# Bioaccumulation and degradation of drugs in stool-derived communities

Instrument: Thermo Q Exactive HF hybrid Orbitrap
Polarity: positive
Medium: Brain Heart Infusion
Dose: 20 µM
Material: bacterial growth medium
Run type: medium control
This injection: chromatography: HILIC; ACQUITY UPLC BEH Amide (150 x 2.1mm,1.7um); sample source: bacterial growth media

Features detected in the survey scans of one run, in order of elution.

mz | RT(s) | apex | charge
170.064 | 26 | 4.4e5 | -
130.065 | 26 | 4.1e5 | -
154.123 | 26 | 3.8e5 | -
115.123 | 26 | 3.5e5 | -
284.140 | 26 | 4.6e6 | -
183.113 | 26 | 3.5e6 | -
311.197 | 26 | 1.1e6 | -
379.107 | 26 | 9.5e5 | -
146.081 | 26 | 8.0e5 | -
186.113 | 26 | 7.9e5 | -
160.076 | 26 | 7.8e5 | -
107.053 | 26 | 7.7e5 | -
170.081 | 26 | 7.6e5 | -
127.087 | 26 | 6.6e5 | -
306.122 | 26 | 6.1e5 | -
91.022 | 26 | 5.5e5 | -
326.047 | 26 | 5.3e5 | -
126.055 | 26 | 5.1e5 | -
336.085 | 26 | 4.9e5 | -
370.052 | 27 | 1.9e6 | -
318.887 | 27 | 4.3e5 | -
163.087 | 27 | 4.2e5 | -
174.076 | 27 | 4.1e5 | -
515.982 | 27 | 3.2e5 | -
86.097 | 27 | 4.3e6 | -
220.145 | 27 | 2.9e6 | 1
108.081 | 27 | 1.9e6 | -
124.076 | 27 | 1.9e6 | -
133.076 | 27 | 1.9e6 | -
151.087 | 27 | 1.7e6 | -
188.093 | 27 | 1.6e6 | -
188.074 | 27 | 1.4e6 | -
130.086 | 27 | 1.2e6 | -
300.171 | 27 | 1.1e6 | -
192.113 | 27 | 9.0e5 | -
104.071 | 27 | 6.7e5 | -
268.051 | 27 | 6.6e5 | -
182.129 | 27 | 4.1e5 | -
410.171 | 27 | 4.0e5 | -
199.108 | 27 | 3.7e5 | -
113.071 | 27 | 3.5e5 | -
122.097 | 28 | 4.3e6 | 1
96.045 | 28 | 2.9e6 | -
128.071 | 28 | 2.4e6 | -
385.926 | 28 | 1.8e6 | -
140.107 | 28 | 1.0e6 | -
286.155 | 28 | 9.1e5 | -
120.066 | 28 | 8.2e5 | -
198.124 | 28 | 8.0e5 | -
427.063 | 28 | 5.5e5 | -
106.050 | 28 | 4.4e5 | -
325.125 | 28 | 4.2e5 | -
115.087 | 28 | 3.2e5 | -
162.066 | 28 | 4.4e6 | -
281.022 | 28 | 2.8e6 | 1
239.996 | 28 | 2.4e6 | -
233.104 | 28 | 1.5e6 | -
61.040 | 28 | 1.2e6 | -
192.102 | 28 | 8.3e5 | -
379.963 | 28 | 4.4e5 | -
147.092 | 28 | 4.7e5 | -
360.023 | 28 | 4.0e5 | -
255.077 | 29 | 2.4e6 | -
201.124 | 29 | 8.7e5 | -
354.239 | 29 | 1.1e6 | -
315.192 | 29 | 9.5e5 | -
228.123 | 29 | 8.8e5 | -
230.175 | 29 | 7.7e5 | -
317.207 | 29 | 7.2e5 | -
239.012 | 29 | 4.6e5 | -
327.192 | 30 | 1.2e6 | -
216.160 | 30 | 8.6e5 | -
442.984 | 30 | 4.8e5 | -
197.001 | 30 | 4.6e6 | -
114.055 | 30 | 3.4e6 | -
301.176 | 30 | 1.7e6 | -
155.974 | 30 | 1.5e6 | -
215.085 | 30 | 1.3e6 | -
303.043 | 30 | 1.1e6 | -
199.001 | 30 | 9.6e5 | -
173.985 | 30 | 5.0e5 | -
156.066 | 30 | 4.8e5 | -
407.947 | 30 | 4.8e5 | -
158.154 | 30 | 3.8e5 | -
458.138 | 30 | 3.5e5 | -
323.158 | 30 | 3.4e5 | -
565.567 | 30 | 3.4e5 | -
340.223 | 30 | 1.1e6 | -
206.129 | 30 | 9.3e5 | -
264.160 | 30 | 6.5e5 | -
297.053 | 30 | 6.2e5 | -
99.513 | 30 | 3.5e5 | -
182.995 | 30 | 3.5e5 | -
370.271 | 30 | 3.2e5 | -
144.102 | 31 | 2.2e6 | -
326.080 | 31 | 1.9e6 | -
199.189 | 31 | 1.1e6 | -
214.144 | 31 | 4.3e5 | -
367.107 | 31 | 3.7e5 | -
231.117 | 31 | 1.8e6 | -
287.160 | 31 | 6.3e5 | -
74.061 | 31 | 4.5e5 | -
338.342 | 31 | 4.0e5 | -
124.087 | 32 | 3.7e6 | -
155.082 | 32 | 1.9e6 | -
271.202 | 32 | 1.9e6 | 1
121.076 | 32 | 1.8e6 | -
111.021 | 32 | 1.4e6 | -
166.098 | 32 | 1.3e6 | -
226.108 | 32 | 6.7e5 | -
214.107 | 32 | 6.4e5 | -
265.155 | 32 | 6.3e5 | -
326.207 | 32 | 5.8e5 | -
163.070 | 32 | 4.3e5 | -
258.134 | 32 | 3.8e5 | -
140.084 | 32 | 3.2e5 | -
257.186 | 32 | 4.0e6 | 1
356.255 | 32 | 3.7e6 | 1
116.071 | 32 | 2.2e6 | -
188.128 | 32 | 2.2e6 | -
285.144 | 32 | 2.1e6 | -
236.128 | 32 | 2.0e6 | -
185.129 | 32 | 2.0e6 | -
275.139 | 32 | 1.4e6 | 1
98.060 | 32 | 1.4e6 | -
172.097 | 32 | 1.3e6 | -
239.139 | 32 | 1.3e6 | -
398.229 | 32 | 1.2e6 | 1
312.064 | 32 | 1.1e6 | -
310.048 | 32 | 1.0e6 | -
212.128 | 32 | 9.1e5 | -
390.239 | 32 | 8.8e5 | -
300.135 | 32 | 8.2e5 | -
211.108 | 32 | 8.1e5 | -
291.170 | 32 | 7.8e5 | -
299.160 | 32 | 7.8e5 | -
110.522 | 32 | 7.6e5 | -
343.223 | 32 | 7.4e5 | -
273.145 | 32 | 7.3e5 | -
324.192 | 32 | 6.6e5 | -
112.018 | 32 | 6.0e5 | -
289.176 | 32 | 5.8e5 | -
150.058 | 32 | 4.8e5 | -
207.124 | 32 | 4.5e5 | -
303.010 | 32 | 4.0e5 | -
378.237 | 32 | 3.8e5 | -
185.092 | 32 | 3.7e5 | -
313.176 | 32 | 3.5e5 | -
305.186 | 32 | 3.5e5 | -
335.160 | 32 | 3.4e5 | -
222.113 | 32 | 3.4e5 | -
368.090 | 32 | 3.3e5 | -
169.097 | 32 | 3.3e6 | -
112.076 | 32 | 1.9e6 | -
452.183 | 32 | 1.8e6 | 1
230.139 | 32 | 1.7e6 | -
212.092 | 32 | 1.6e6 | -
227.011 | 32 | 1.6e6 | -
342.239 | 32 | 1.2e6 | -
171.113 | 32 | 1.0e6 | -
475.258 | 32 | 8.5e5 | -
279.170 | 32 | 6.8e5 | -
200.092 | 32 | 5.2e5 | -
229.155 | 32 | 5.1e5 | -
410.229 | 32 | 4.6e5 | -
360.181 | 32 | 4.1e5 | -
289.158 | 32 | 4.0e5 | -
256.175 | 32 | 3.8e5 | -
87.100 | 32 | 3.4e5 | -
277.155 | 32 | 3.3e5 | -
169.061 | 33 | 2.1e6 | 1
167.082 | 33 | 1.9e6 | -
152.034 | 33 | 1.8e6 | -
243.170 | 33 | 1.2e6 | -
194.129 | 33 | 1.1e6 | -
406.195 | 33 | 1.1e6 | -
258.146 | 33 | 8.7e5 | -
116.082 | 33 | 8.1e5 | -
233.988 | 33 | 7.4e5 | -
402.075 | 33 | 7.2e5 | -
180.113 | 33 | 6.2e5 | -
223.108 | 33 | 6.1e5 | -
280.127 | 33 | 5.1e5 | -
136.037 | 33 | 4.3e5 | -
285.124 | 33 | 4.2e5 | -
174.113 | 33 | 4.2e5 | -
329.207 | 33 | 3.2e5 | -
128.514 | 33 | 3.3e6 | -
196.957 | 33 | 3.3e6 | -
217.977 | 33 | 3.2e6 | -
117.006 | 33 | 3.1e6 | -
319.187 | 33 | 3.0e6 | -
301.213 | 33 | 2.3e6 | -
453.307 | 33 | 1.9e6 | -
199.144 | 33 | 1.3e6 | -
241.027 | 33 | 1.2e6 | -
198.113 | 33 | 1.1e6 | -
379.187 | 33 | 7.3e5 | -
300.202 | 33 | 6.8e5 | -
439.292 | 33 | 6.7e5 | -
